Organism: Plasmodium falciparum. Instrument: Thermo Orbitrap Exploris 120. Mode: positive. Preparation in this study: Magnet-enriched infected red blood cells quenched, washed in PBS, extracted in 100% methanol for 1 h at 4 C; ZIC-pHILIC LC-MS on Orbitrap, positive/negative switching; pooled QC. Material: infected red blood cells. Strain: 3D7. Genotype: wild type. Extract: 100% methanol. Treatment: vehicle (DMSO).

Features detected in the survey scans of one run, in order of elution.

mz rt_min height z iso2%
104.107 20.18 4.1e5 - -
146.980 20.20 1.2e6 - -
90.091 20.23 1.6e6 - -
75.613 20.23 1.3e6 - -
453.310 20.29 2.9e5 - -
680.551 20.29 2.3e5 - -
75.613 20.35 1.3e6 - -
213.178 20.35 3.1e5 - -
679.561 20.35 2.4e5 - -
227.185 20.35 2.4e5 - -
144.982 20.41 2.5e6 - -
162.149 20.41 1.8e6 - -
453.316 20.41 3.3e5 - -
227.168 20.44 5.0e5 - -
340.246 20.44 4.9e5 - -
679.481 20.47 4.6e5 - -
227.169 20.54 5.1e5 - -
679.542 20.61 3.2e5 - -
162.149 20.64 2.3e6 - -
453.376 20.67 2.7e5 - -
342.265 20.67 2.6e5 - -
679.481 20.70 4.5e5 - -
75.613 20.71 1.3e6 - -
74.096 20.88 9.3e5 - -
